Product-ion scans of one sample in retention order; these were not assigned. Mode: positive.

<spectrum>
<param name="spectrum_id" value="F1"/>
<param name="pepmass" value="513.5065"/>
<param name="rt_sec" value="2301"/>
<MZ>80.9510 88.0749 89.0793 196.8655 257.2760 281.8442 283.2659 284.2542 284.2645 513.5073</MZ>
<I>75 26 50 75 176 90 107 90 47 1000</I>
</spectrum>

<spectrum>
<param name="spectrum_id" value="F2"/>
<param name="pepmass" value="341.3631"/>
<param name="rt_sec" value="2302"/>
<MZ>88.0771 91.0532 152.0606 165.0698 215.0150 228.0890 228.0954 229.0367 251.0437 341.3613</MZ>
<I>44 55 115 79 22 48 23 133 50 1000</I>
</spectrum>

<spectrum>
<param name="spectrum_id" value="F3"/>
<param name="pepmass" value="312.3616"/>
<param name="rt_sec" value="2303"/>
<MZ>80.9497 82.9443 84.0818 98.9859 189.1063 227.1412</MZ>
<I>1000 85 86 373 129 141</I>
</spectrum>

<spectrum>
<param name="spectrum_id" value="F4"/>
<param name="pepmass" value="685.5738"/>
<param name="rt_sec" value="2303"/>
<MZ>207.0342 221.0992 341.0177 342.0134 355.0671 356.0751 429.0902 430.0907 431.0951 538.5081</MZ>
<I>121 215 501 401 398 171 387 1000 125 168</I>
</spectrum>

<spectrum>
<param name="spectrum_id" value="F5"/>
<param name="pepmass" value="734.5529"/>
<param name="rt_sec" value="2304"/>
<MZ>196.8677 734.5633</MZ>
<I>44 1000</I>
</spectrum>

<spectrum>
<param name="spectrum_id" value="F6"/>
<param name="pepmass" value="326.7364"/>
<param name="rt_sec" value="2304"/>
<MZ>77.0377 80.9741 98.9850 152.0555 152.0695 168.0562 174.9990 215.0201 215.0396 233.0280</MZ>
<I>127 325 1000 222 133 187 143 317 106 165</I>
</spectrum>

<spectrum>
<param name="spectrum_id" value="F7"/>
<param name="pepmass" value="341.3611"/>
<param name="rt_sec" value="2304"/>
<MZ>91.0519 152.0648 165.0716 183.0807 228.0834 228.0972 229.0403 229.0569 243.1105 341.3615</MZ>
<I>55 72 335 59 44 66 66 88 90 1000</I>
</spectrum>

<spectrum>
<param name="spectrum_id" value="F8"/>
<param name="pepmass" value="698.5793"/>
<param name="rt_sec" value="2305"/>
<MZ>119.0851 221.0779 385.2945 425.3363 519.3423 523.4732 653.4365 653.4711 681.4796 698.5853</MZ>
<I>302 126 252 122 218 272 1000 237 83 285</I>
</spectrum>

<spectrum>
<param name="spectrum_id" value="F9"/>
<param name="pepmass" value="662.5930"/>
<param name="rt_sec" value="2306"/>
<MZ>80.9464 283.2705</MZ>
<I>67 1000</I>
</spectrum>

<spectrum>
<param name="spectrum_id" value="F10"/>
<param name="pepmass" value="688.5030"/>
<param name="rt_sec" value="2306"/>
<MZ>177.1132 254.8239 269.0049 343.0037 358.0677 430.0791 431.0851 432.0833 523.4407 688.5090</MZ>
<I>145 56 115 520 266 291 73 365 161 1000</I>
</spectrum>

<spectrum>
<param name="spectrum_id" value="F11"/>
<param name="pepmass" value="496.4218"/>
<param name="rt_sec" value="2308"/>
<MZ>82.9477 89.0621 177.1123 254.2306 254.2544 268.2498 272.2587 438.1993 479.4555</MZ>
<I>185 288 271 649 974 1000 504 639 223</I>
</spectrum>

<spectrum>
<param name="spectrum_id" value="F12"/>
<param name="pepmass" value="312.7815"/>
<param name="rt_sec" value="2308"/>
<MZ>65.0343 71.0900 80.9483 98.9860</MZ>
<I>135 282 1000 333</I>
</spectrum>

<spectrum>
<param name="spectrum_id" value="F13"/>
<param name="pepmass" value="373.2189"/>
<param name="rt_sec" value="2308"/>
<MZ>73.0488 140.9015 206.9873 266.9976 267.9945 268.9979 313.1842 357.0551 357.0624 357.0784</MZ>
<I>327 214 103 573 177 1000 191 428 136 204</I>
</spectrum>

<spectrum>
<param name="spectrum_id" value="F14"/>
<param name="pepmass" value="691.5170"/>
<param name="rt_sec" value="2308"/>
<MZ>691.1541 691.4269 691.4784 691.5043 691.5450 691.5557 691.6236</MZ>
<I>149 192 348 1000 24 61 48</I>
</spectrum>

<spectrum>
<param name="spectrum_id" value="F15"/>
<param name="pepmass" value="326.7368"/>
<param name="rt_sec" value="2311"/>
<MZ>80.9501 80.9750 98.9845 152.0642 153.0701 174.9962 215.0244 229.1053 233.0354 251.0461</MZ>
<I>202 224 1000 277 195 146 543 200 168 244</I>
</spectrum>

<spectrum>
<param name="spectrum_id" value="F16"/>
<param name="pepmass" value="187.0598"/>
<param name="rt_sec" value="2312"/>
<MZ>59.9330 60.9400 76.0253 86.9422 91.0548 100.9572 101.9655 116.9547</MZ>
<I>577 260 55 222 30 1000 353 172</I>
</spectrum>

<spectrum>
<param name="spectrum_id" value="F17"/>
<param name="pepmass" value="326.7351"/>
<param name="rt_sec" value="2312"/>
<MZ>80.9464 98.9845 152.0624 153.0670 168.0575 174.9957 215.0268 228.0871 233.0393 251.0463</MZ>
<I>145 1000 516 267 280 322 608 279 237 260</I>
</spectrum>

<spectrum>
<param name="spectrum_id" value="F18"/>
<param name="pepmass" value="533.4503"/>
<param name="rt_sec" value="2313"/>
<MZ>80.9508</MZ>
<I>1000</I>
</spectrum>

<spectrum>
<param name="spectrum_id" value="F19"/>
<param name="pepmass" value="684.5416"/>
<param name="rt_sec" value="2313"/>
<MZ>147.0696 207.0348 221.0865 266.9960 281.0539 341.0189 355.0708 384.9497 429.0869 684.5502</MZ>
<I>163 232 280 259 213 817 366 122 1000 160</I>
</spectrum>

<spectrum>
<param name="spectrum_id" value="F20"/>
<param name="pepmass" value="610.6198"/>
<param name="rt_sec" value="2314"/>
<MZ>221.0836 267.0016 281.0486 309.3236 310.3104 326.9581 355.0682 356.0843 400.9914 565.5723</MZ>
<I>190 286 224 226 229 102 1000 107 167 431</I>
</spectrum>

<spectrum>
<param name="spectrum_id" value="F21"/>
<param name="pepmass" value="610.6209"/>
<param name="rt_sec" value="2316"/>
<MZ>221.0844 266.9935 282.2847 309.3266 310.3134 326.9776 355.0708 400.9703 565.5504 565.5756</MZ>
<I>192 244 356 186 268 139 1000 173 177 509</I>
</spectrum>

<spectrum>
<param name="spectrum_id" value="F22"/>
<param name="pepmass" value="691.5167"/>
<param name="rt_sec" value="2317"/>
<MZ>256.8187</MZ>
<I>1000</I>
</spectrum>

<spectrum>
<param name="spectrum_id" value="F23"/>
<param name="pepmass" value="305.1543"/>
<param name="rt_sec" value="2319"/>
<MZ>58.0697 59.0695 91.0584 92.0586 193.0175 212.2330 213.2253 213.2421 230.0622 305.1530</MZ>
<I>325 56 791 257 102 302 107 480 111 1000</I>
</spectrum>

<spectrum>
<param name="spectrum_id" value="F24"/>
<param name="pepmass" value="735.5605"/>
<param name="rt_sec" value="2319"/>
<MZ>164.9159 258.8301 505.3230 563.3531 577.3400 577.3790 735.5577</MZ>
<I>101 85 237 63 63 950 1000</I>
</spectrum>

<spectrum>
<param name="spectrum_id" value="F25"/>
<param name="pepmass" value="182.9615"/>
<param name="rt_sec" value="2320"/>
<MZ>55.9373 56.9478 62.9654 77.0407 80.9729 98.9861 115.0541 140.0484 142.0723 168.0699</MZ>
<I>108 109 152 126 582 735 1000 113 171 186</I>
</spectrum>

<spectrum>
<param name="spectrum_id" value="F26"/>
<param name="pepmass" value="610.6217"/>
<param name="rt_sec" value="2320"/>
<MZ>221.0823 266.9975 281.0475 282.2798 309.3352 310.3128 355.0645 355.0790 565.5650 565.5878</MZ>
<I>215 371 450 485 327 853 581 425 1000 344</I>
</spectrum>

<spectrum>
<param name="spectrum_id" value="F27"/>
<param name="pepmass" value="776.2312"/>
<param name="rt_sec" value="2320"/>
<MZ>147.0692 266.9998 281.0543 341.0167 355.0711 371.1032 429.0887 445.0993 445.1212 503.1058</MZ>
<I>146 268 445 293 1000 660 407 161 388 313</I>
</spectrum>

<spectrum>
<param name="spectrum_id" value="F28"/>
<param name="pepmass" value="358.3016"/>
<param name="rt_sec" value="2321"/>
<MZ>152.0597 175.0688 341.0925 358.2994</MZ>
<I>521 280 195 1000</I>
</spectrum>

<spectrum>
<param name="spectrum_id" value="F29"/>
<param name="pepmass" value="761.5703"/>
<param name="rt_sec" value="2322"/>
<MZ>256.8136 505.3267 505.3568 759.1501 761.5671</MZ>
<I>66 69 92 56 1000</I>
</spectrum>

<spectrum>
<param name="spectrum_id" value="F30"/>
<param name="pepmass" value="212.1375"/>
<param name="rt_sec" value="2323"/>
<MZ>55.0563 96.0832 98.0558 154.0842 169.0857 182.1002 196.1088 212.1346</MZ>
<I>49 261 132 497 672 270 374 1000</I>
</spectrum>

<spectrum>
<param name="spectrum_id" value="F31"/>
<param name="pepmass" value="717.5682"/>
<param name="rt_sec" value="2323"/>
<MZ>200.8616</MZ>
<I>1000</I>
</spectrum>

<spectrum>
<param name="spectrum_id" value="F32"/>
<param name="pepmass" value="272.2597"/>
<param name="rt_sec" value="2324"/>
<MZ>70.0686 86.0657 98.0635 100.0771 148.0873 149.0726 229.1288 230.1444 254.2457</MZ>
<I>46 153 54 462 201 134 166 1000 591</I>
</spectrum>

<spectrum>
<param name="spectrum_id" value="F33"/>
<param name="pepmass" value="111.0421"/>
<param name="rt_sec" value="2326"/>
<MZ>57.9374 65.0426 67.0416 69.9947 70.0695 80.0498 81.0512 82.0540 95.0594 98.9607</MZ>
<I>1000 157 187 163 280 130 200 172 146 460</I>
</spectrum>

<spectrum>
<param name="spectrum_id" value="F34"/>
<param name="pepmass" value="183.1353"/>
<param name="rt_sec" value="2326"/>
<MZ>67.9403 89.0366 91.0541 98.9825 115.0523 140.0509 141.0514 141.0648 154.0624 168.0680</MZ>
<I>248 284 230 180 1000 214 72 215 561 234</I>
</spectrum>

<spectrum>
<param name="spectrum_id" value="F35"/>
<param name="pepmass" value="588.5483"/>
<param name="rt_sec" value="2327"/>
<MZ>283.2582 588.5473</MZ>
<I>32 1000</I>
</spectrum>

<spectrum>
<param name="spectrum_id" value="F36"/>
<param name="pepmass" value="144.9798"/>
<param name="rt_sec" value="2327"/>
<MZ>51.0246 62.9322 63.0259 70.0686 77.0418 89.0360 115.0555 117.0524 129.0532 142.0639</MZ>
<I>901 1000 182 288 903 216 615 496 521 410</I>
</spectrum>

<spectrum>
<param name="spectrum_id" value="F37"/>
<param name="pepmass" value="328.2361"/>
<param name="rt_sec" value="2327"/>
<MZ>77.0426 89.0613 98.9836 152.0589 154.0703 184.8828 184.9730 207.0379 215.0229 221.0846</MZ>
<I>209 436 243 514 222 162 324 171 437 1000</I>
</spectrum>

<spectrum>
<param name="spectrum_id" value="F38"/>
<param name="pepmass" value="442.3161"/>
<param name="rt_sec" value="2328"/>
<MZ>198.8666</MZ>
<I>1000</I>
</spectrum>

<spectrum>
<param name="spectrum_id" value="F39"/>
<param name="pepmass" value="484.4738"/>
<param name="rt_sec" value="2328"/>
<MZ>119.0896 256.2592 283.2615 484.4717</MZ>
<I>42 122 129 1000</I>
</spectrum>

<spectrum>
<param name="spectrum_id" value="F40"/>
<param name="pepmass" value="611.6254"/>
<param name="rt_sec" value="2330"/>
<MZ>222.0871 283.2876 309.3286 310.3024 310.3241 311.3057 355.0694 356.0564 356.0766 566.5728</MZ>
<I>209 560 308 463 401 494 462 264 396 1000</I>
</spectrum>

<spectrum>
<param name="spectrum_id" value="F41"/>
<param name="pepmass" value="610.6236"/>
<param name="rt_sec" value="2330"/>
<MZ>221.0853 281.0518 282.2771 309.3234 310.3123 327.3363 355.0696 356.0704 565.5425 565.5673</MZ>
<I>147 215 625 255 664 280 631 133 354 1000</I>
</spectrum>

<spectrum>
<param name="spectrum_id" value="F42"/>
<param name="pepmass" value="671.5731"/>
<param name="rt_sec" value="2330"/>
<MZ>80.9501 120.0857 524.4810</MZ>
<I>393 957 1000</I>
</spectrum>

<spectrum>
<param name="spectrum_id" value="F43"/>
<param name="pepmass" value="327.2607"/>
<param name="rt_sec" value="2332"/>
<MZ>77.0398 80.9758 98.9847 152.0622 153.0706 168.0547 215.0266 233.0325 251.0477 327.2600</MZ>
<I>172 118 1000 531 122 109 329 129 171 237</I>
</spectrum>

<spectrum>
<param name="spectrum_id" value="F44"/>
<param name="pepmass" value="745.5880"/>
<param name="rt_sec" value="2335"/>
<MZ>174.0107 374.7333 535.8019 745.5830</MZ>
<I>22 129 38 1000</I>
</spectrum>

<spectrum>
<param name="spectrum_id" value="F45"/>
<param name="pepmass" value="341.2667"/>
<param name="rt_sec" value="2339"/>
<MZ>151.0593 152.0644 153.0668 165.0676 168.0635 182.0756 215.0200 228.0935 233.0399 243.1237</MZ>
<I>375 1000 146 578 297 500 224 231 155 159</I>
</spectrum>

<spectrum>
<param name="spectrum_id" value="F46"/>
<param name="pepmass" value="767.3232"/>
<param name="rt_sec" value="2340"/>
<MZ>254.8257 606.5660 674.2363 767.3264</MZ>
<I>28 404 278 1000</I>
</spectrum>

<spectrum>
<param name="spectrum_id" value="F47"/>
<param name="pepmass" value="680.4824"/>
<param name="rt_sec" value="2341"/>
<MZ>327.0713 383.1430 439.2172 495.2654 551.3144 663.4319 663.4619</MZ>
<I>39 211 677 1000 101 278 308</I>
</spectrum>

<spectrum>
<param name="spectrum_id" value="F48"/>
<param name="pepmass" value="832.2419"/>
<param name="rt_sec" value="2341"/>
<MZ>147.0626 221.0875 266.9992 281.0438 326.9692 355.0560 355.0755 415.0446 503.1189 751.4696</MZ>
<I>197 183 177 116 147 1000 872 441 425 297</I>
</spectrum>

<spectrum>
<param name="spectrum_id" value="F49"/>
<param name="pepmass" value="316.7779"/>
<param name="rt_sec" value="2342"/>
<MZ>80.9495 82.9418 82.9488 105.0726 138.9074 174.0135</MZ>
<I>1000 349 112 323 437 652</I>
</spectrum>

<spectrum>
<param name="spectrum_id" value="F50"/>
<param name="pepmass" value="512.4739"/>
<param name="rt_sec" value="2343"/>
<MZ>133.0891 256.2593 256.2702 283.2526 283.2717 327.1976 512.4713</MZ>
<I>290 986 178 1000 897 260 252</I>
</spectrum>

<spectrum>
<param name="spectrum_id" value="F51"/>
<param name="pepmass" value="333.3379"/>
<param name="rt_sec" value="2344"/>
<MZ>91.0574 92.0616 205.1962 241.2730 244.2094 246.2271 273.2331 273.2441 289.1120 333.3417</MZ>
<I>309 125 149 203 163 661 110 129 133 1000</I>
</spectrum>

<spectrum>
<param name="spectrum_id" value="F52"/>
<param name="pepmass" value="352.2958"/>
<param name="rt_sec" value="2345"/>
<MZ>74.0977 143.0935 173.0835 174.0136 201.0459 279.0899</MZ>
<I>73 303 283 445 359 1000</I>
</spectrum>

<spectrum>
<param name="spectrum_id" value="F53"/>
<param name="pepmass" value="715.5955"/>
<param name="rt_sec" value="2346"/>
<MZ>254.8236 441.2870 442.3148 524.4721</MZ>
<I>245 644 1000 351</I>
</spectrum>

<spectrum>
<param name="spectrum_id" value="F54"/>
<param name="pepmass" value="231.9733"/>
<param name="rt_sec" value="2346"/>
<MZ>56.0546 70.0674 77.0383 80.9502 142.0884 145.0544 214.1073</MZ>
<I>49 163 171 117 155 313 1000</I>
</spectrum>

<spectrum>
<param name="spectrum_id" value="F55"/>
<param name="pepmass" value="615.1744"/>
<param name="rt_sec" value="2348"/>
<MZ>80.9457</MZ>
<I>1000</I>
</spectrum>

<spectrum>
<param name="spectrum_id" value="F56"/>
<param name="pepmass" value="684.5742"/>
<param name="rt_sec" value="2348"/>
<MZ>207.0361 221.0849 266.9972 281.0464 341.0094 341.0338 355.0692 400.9873 429.0858 429.1077</MZ>
<I>294 244 501 224 973 347 467 273 1000 220</I>
</spectrum>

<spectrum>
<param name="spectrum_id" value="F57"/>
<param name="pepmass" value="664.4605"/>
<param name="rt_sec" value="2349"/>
<MZ>327.0666 383.1480 439.1876 440.2074 440.2322 496.2731 552.3130 608.3764 608.3986 608.4173</MZ>
<I>249 348 435 289 124 1000 418 365 340 146</I>
</spectrum>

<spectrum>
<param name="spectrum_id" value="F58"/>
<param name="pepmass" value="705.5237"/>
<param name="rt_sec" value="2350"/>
<MZ>705.4707 705.4960 705.5297 705.6028 705.6347 705.6666 705.7059</MZ>
<I>137 344 1000 67 100 67 33</I>
</spectrum>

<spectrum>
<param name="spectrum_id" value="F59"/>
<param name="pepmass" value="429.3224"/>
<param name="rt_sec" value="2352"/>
<MZ>67.0591 303.3088 321.3123 338.3384 429.3169</MZ>
<I>34 73 224 1000 357</I>
</spectrum>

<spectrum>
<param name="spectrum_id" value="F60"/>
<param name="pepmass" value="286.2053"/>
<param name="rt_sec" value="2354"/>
<MZ>57.0740 80.9501 82.9471 113.1003 123.0789 251.2069</MZ>
<I>635 567 766 224 233 1000</I>
</spectrum>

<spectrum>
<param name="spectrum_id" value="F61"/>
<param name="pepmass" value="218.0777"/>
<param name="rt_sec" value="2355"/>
<MZ>70.0672 84.0833 126.0946 128.1046 156.0979 172.0855 182.1145 200.1279 202.0706</MZ>
<I>57 254 90 125 183 82 59 1000 44</I>
</spectrum>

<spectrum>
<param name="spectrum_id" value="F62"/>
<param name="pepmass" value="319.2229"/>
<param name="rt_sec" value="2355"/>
<MZ>213.1142 257.2622 275.2704</MZ>
<I>1000 385 133</I>
</spectrum>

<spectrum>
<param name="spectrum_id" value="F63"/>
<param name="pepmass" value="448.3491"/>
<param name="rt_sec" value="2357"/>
<MZ>71.0882 121.0294 149.0241 150.0275 185.0737 269.1317 341.0520 413.0655</MZ>
<I>55 59 1000 297 44 71 80 66</I>
</spectrum>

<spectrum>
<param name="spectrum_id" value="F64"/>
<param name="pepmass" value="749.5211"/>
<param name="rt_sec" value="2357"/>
<MZ>80.9489 372.7309 465.7942 547.3594 605.3693 749.5289</MZ>
<I>47 68 151 123 43 1000</I>
</spectrum>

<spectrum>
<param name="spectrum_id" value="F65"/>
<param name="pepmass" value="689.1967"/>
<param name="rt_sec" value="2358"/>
<MZ>342.0091 433.0876</MZ>
<I>1000 281</I>
</spectrum>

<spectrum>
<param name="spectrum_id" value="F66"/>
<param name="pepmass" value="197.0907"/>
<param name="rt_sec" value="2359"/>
<MZ>56.0546 77.0451 80.9499 86.0604 86.0989 140.0567 155.1159 167.0741 168.0661</MZ>
<I>63 297 657 78 365 1000 489 328 329</I>
</spectrum>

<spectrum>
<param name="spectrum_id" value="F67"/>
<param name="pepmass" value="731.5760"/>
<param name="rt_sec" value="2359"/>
<MZ>254.8324 256.8132 258.8061 731.5827</MZ>
<I>15 30 15 1000</I>
</spectrum>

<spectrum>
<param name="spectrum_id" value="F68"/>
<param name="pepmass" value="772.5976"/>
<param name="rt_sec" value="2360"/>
<MZ>221.1008 295.1011 295.1181 311.2623 327.1732 339.2767 339.2929 369.1242 575.5019 575.5328</MZ>
<I>302 44 131 294 46 386 602 195 1000 95</I>
</spectrum>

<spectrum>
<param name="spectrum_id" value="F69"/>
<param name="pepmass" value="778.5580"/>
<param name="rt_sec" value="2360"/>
<MZ>200.8588 256.8166 430.6868 604.5746 606.3908 662.5319 778.5493</MZ>
<I>26 44 194 22 22 70 1000</I>
</spectrum>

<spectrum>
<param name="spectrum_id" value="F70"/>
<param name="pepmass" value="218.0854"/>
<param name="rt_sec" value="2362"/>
<MZ>69.0352 83.0505 84.0803 110.1016 113.0809 128.1066 135.9206 138.0911 200.1249 218.0876</MZ>
<I>35 51 187 59 45 111 33 33 1000 104</I>
</spectrum>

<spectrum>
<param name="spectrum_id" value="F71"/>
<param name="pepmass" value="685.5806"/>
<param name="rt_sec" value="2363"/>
<MZ>147.0609 281.0603 324.9870 341.0165 342.0225 355.0797 401.9970 429.0858 430.0936 430.1201</MZ>
<I>294 282 258 632 829 317 169 595 1000 174</I>
</spectrum>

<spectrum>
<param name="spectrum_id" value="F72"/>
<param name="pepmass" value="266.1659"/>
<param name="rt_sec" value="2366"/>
<MZ>70.0715 87.0438 102.1333 129.0728 146.0776 171.0847 194.0797 220.1492 248.1511 266.1675</MZ>
<I>205 343 248 418 296 642 512 182 386 1000</I>
</spectrum>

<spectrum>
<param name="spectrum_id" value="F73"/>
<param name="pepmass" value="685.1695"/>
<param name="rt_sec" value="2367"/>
<MZ>207.0296 221.0857 266.9998 282.0526 341.0175 342.0204 355.0717 356.0701 429.0920 430.0875</MZ>
<I>147 166 147 141 556 621 308 342 635 1000</I>
</spectrum>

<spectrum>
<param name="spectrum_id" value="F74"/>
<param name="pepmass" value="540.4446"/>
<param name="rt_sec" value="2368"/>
<MZ>102.0855 149.0640 250.9766 256.2589 283.0479 283.2512 283.2688 311.2898 311.3106 327.2164</MZ>
<I>62 150 293 592 829 368 918 1000 614 346</I>
</spectrum>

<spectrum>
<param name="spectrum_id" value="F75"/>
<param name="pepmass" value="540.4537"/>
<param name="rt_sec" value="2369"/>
<MZ>80.9518 254.8110 256.2598 284.2975 284.3244 311.2954</MZ>
<I>393 499 1000 948 211 992</I>
</spectrum>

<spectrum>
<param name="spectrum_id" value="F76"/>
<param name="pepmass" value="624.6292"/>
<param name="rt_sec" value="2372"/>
<MZ>283.2641 311.2875 340.3488 340.3722 456.1870 512.2318 568.3180 606.5664 606.6212 606.6456</MZ>
<I>297 624 652 693 378 1000 316 816 326 326</I>
</spectrum>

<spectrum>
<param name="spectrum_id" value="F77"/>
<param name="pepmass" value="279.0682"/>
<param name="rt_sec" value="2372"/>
<MZ>65.0403 77.0393 93.0328 121.0275 149.0232 171.0376 173.0517 183.0349 201.0462</MZ>
<I>52 50 36 110 1000 37 86 32 559</I>
</spectrum>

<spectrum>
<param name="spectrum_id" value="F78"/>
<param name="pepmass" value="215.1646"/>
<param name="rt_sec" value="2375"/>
<MZ>68.0479 77.0419 119.0726 143.0732 160.1096 168.0706 171.0873 187.1257</MZ>
<I>129 46 57 187 132 271 205 1000</I>
</spectrum>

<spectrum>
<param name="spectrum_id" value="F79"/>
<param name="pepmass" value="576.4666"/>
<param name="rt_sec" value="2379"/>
<MZ>105.0029 263.1252 273.1861 291.1931 345.2061 345.2238 531.4122</MZ>
<I>143 58 52 126 81 107 1000</I>
</spectrum>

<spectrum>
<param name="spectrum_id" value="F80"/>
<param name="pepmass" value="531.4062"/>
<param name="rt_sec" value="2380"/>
<MZ>57.0736 71.0896 73.0281 77.0048 104.9996 345.1893 345.2123 345.2350</MZ>
<I>261 313 408 49 1000 425 518 622</I>
</spectrum>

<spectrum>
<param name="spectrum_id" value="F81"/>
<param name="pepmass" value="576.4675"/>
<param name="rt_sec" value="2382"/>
<MZ>71.0864 80.9507 104.9992 184.8933 273.1799 295.3035 345.1962 531.2760 531.3671 531.3973</MZ>
<I>42 45 375 34 82 85 184 443 177 1000</I>
</spectrum>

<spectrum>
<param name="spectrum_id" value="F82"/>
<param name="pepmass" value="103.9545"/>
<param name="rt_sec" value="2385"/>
<MZ>58.0675 59.0713 60.0822 72.0838 73.0839 74.0984 75.1017</MZ>
<I>821 1000 62 51 143 164 355</I>
</spectrum>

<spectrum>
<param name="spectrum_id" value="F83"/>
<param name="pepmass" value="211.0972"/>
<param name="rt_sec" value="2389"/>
<MZ>93.0588 140.0502 143.0574 156.0738 183.0835 184.0885 194.0651 195.0848 195.1035 211.0977</MZ>
<I>15 108 36 114 216 103 127 42 64 1000</I>
</spectrum>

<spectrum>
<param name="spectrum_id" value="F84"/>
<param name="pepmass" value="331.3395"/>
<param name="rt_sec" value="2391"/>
<MZ>97.0362 98.9814 98.9915 331.3374</MZ>
<I>203 205 137 1000</I>
</spectrum>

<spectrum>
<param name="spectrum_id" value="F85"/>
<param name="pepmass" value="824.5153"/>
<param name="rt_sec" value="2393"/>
<MZ>196.8596 600.2379 712.3867</MZ>
<I>210 122 1000</I>
</spectrum>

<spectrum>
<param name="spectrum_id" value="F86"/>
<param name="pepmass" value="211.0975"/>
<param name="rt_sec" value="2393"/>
<MZ>70.0668 140.0476 156.0702 166.0576 167.0667 169.0756 183.0775 184.0886 194.0721 211.0952</MZ>
<I>61 198 145 112 56 57 187 217 100 1000</I>
</spectrum>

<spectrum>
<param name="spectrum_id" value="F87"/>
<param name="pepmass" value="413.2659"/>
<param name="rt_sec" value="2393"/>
<MZ>189.0198 301.1429</MZ>
<I>1000 361</I>
</spectrum>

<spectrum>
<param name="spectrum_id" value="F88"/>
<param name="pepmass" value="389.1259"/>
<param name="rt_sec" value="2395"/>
<MZ>73.0484 250.9641 251.9678 266.9949 267.9933 268.0107 282.0606 356.0670 356.0850 372.1128</MZ>
<I>159 205 372 303 594 331 109 1000 183 218</I>
</spectrum>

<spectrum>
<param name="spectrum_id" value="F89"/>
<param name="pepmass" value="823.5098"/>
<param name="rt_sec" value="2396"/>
<MZ>487.1350 711.3922 823.5219</MZ>
<I>47 439 1000</I>
</spectrum>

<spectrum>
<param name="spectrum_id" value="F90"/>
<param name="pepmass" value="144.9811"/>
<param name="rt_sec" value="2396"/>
<MZ>51.0219 62.9301 77.0415 115.0544 116.0605 127.0529 128.0451 129.0573 142.0630 143.0704</MZ>
<I>75 1000 200 113 76 119 358 419 168 210</I>
</spectrum>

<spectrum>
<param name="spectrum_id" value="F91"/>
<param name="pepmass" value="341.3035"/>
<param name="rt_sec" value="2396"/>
<MZ>77.0438 91.0551 152.0670 153.0700 165.0734 167.0809 181.0739 228.0948 229.0321 229.0477</MZ>
<I>488 567 320 275 858 288 899 672 1000 225</I>
</spectrum>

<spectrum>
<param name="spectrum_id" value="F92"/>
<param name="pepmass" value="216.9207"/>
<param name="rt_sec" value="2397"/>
<MZ>71.0513 80.9466 86.0933</MZ>
<I>202 323 1000</I>
</spectrum>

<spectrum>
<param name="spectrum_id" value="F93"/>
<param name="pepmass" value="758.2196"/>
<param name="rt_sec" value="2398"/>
<MZ>221.0848 281.0520 326.9717 341.0216 355.0483 415.0258 415.0492 429.0767 503.1060 758.2133</MZ>
<I>292 697 129 418 169 109 121 222 560 1000</I>
</spectrum>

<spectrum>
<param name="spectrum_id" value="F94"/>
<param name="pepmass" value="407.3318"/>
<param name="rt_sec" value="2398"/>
<MZ>361.3241 407.3362</MZ>
<I>648 1000</I>
</spectrum>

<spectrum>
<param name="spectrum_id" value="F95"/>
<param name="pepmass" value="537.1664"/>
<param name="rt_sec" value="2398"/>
<MZ>221.0820 266.0167 281.0484 282.0511 327.9741 342.0166 416.0348 416.0567 504.1021 504.1214</MZ>
<I>244 259 852 1000 509 347 359 275 369 330</I>
</spectrum>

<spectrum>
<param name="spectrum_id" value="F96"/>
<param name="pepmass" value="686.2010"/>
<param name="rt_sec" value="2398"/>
<MZ>207.0348 221.0964 268.9942 281.0565 341.0119 343.0154 357.0700 429.0771 429.1009 431.0826</MZ>
<I>288 199 207 199 726 549 280 507 184 1000</I>
</spectrum>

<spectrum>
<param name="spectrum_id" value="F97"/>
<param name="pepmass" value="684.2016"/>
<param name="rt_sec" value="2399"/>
<MZ>147.0655 207.0385 221.0844 267.0020 281.0484 341.0161 355.0698 400.9910 429.0902 684.2054</MZ>
<I>97 96 242 217 154 744 354 102 1000 904</I>
</spectrum>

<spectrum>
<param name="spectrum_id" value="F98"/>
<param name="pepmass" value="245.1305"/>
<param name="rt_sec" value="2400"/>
<MZ>87.0437 95.0632 120.0757 120.0865 154.0719</MZ>
<I>83 349 294 98 1000</I>
</spectrum>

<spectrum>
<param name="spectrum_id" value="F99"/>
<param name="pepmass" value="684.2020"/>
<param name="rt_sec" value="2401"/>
<MZ>147.0648 207.0303 221.0824 266.9963 281.0504 324.9850 341.0135 355.0695 429.0905 684.2112</MZ>
<I>144 158 245 180 200 141 932 362 1000 727</I>
</spectrum>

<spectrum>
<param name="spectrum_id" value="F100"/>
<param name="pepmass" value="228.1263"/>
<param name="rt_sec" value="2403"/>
<MZ>59.9306 60.9412 81.0718 84.9625 100.9570 116.9542 128.9640 145.9535 196.0890 212.1047</MZ>
<I>414 399 335 300 1000 327 317 674 325 609</I>
</spectrum>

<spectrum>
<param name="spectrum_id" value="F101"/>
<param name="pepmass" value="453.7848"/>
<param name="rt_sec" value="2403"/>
<MZ>172.8654 214.9171 216.7936 244.7897 273.7919 274.8015 290.7962 318.7885 363.7956 408.7812</MZ>
<I>381 312 357 303 321 787 264 1000 591 607</I>
</spectrum>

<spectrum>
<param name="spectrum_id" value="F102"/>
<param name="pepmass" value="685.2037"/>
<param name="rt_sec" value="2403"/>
<MZ>207.0323 266.9977 281.0524 341.0232 342.0137 342.0328 356.0664 429.0858 430.0928 685.2108</MZ>
<I>205 171 167 715 368 202 197 236 655 1000</I>
</spectrum>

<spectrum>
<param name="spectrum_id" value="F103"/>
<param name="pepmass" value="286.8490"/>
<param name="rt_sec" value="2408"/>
<MZ>84.9626 130.8891 140.9184 160.8960 160.9065 176.8961 199.9008 204.8863 214.9201 240.8520</MZ>
<I>482 725 295 292 164 135 156 1000 311 115</I>
</spectrum>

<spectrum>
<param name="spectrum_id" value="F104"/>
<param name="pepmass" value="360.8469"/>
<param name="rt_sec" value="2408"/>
<MZ>84.9615 140.9179 145.0168 170.9312 186.9225 204.8880 214.9194 219.9900 247.9399 301.8476</MZ>
<I>461 475 161 349 182 286 1000 49 210 174</I>
</spectrum>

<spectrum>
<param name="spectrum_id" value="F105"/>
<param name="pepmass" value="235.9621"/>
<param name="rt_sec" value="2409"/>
<MZ>58.9670 59.0336 71.9558 77.0376 84.9616 194.9295 194.9452</MZ>
<I>60 45 141 34 1000 204 82</I>
</spectrum>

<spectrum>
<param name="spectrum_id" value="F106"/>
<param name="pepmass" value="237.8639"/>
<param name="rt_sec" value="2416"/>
<MZ>55.9399 56.9703 71.9540 84.9624 90.8979 111.8962 127.8843 150.9037 152.8674 201.8901</MZ>
<I>353 196 160 1000 180 250 294 174 175 134</I>
</spectrum>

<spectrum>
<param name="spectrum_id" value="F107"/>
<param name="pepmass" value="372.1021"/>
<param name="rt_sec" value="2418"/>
<MZ>73.0489 74.0495 249.9843 250.9687 251.9617 266.0128 266.9954 267.9989 355.1061 356.0656</MZ>
<I>420 146 198 119 298 327 533 1000 177 497</I>
</spectrum>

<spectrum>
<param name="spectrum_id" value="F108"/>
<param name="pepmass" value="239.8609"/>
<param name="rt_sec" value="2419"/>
<MZ>72.9373 82.9598 83.9292 84.9594 131.9291 155.0154 157.8985</MZ>
<I>43 138 139 1000 232 408 63</I>
</spectrum>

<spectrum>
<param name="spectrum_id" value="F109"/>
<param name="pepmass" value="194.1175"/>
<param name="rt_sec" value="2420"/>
<MZ>51.0299 53.0435 55.9415 58.0685 77.0401 88.0691 107.0488 134.0626 135.0447</MZ>
<I>42 43 44 180 430 37 757 46 1000</I>
</spectrum>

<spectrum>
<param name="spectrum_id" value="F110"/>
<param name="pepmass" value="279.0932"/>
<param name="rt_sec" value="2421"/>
<MZ>65.0415 93.0349 121.0285 149.0230 201.0485 201.8866 279.0936</MZ>
<I>47 32 120 1000 102 43 99</I>
</spectrum>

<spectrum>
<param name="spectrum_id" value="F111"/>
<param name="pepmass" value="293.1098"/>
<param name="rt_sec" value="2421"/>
<MZ>65.0398 84.9608 91.0568 148.8855 149.0198 158.8618 162.8302 210.8995 210.9159 293.1098</MZ>
<I>69 236 408 104 174 144 109 83 83 1000</I>
</spectrum>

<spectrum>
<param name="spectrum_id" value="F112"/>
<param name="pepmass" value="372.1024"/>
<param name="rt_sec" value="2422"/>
<MZ>73.0491 74.0504 249.9906 251.9674 266.0185 266.9966 267.9991 281.0475 282.0510 356.0715</MZ>
<I>398 125 289 418 228 430 1000 126 163 838</I>
</spectrum>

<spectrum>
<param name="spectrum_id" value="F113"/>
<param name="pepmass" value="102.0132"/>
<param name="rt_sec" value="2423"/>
<MZ>55.0547 55.9378 58.0681 59.9308 60.9885 72.0826 74.0949</MZ>
<I>93 47 1000 97 538 107 216</I>
</spectrum>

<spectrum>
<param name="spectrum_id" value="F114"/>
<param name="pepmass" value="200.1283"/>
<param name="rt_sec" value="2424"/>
<MZ>55.9384 56.9459 71.9297 72.9390 96.9595 117.9345 122.9493 128.9494 158.9576 200.1294</MZ>
<I>718 199 249 1000 170 287 203 323 282 172</I>
</spectrum>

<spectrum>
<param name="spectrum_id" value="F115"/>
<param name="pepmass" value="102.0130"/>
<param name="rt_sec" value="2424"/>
<MZ>55.9381 56.9632 58.0664 60.9877 72.0840 74.0934</MZ>
<I>87 59 563 1000 33 134</I>
</spectrum>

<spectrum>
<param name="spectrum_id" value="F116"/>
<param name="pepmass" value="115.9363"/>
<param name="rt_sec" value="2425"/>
<MZ>53.9414 55.9385 56.9652 57.9386 70.0678 71.9302 72.9331 72.9414 73.9367 74.9341</MZ>
<I>79 1000 109 301 659 355 113 203 306 764</I>
</spectrum>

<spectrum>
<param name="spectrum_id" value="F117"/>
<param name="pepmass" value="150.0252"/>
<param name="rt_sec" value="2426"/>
<MZ>55.9388 60.9919 62.9836 63.9286 71.9325 72.9400 77.0362 90.9040 90.9754 104.0088</MZ>
<I>533 310 473 286 740 711 209 1000 189 203</I>
</spectrum>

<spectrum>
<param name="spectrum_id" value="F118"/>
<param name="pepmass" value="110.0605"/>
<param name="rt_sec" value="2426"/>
<MZ>55.9368 65.0421 67.0436 68.9525 68.9923 71.9321 72.9377 79.0544 81.9356</MZ>
<I>1000 77 311 131 53 336 230 113 972</I>
</spectrum>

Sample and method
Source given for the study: vinegar
MS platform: Agilent 5977B,  TripleTOF5600
This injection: material: commercial vinegar
Data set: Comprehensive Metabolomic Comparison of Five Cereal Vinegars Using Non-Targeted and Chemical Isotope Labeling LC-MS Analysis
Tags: GC-MS, LC-MS
Accession: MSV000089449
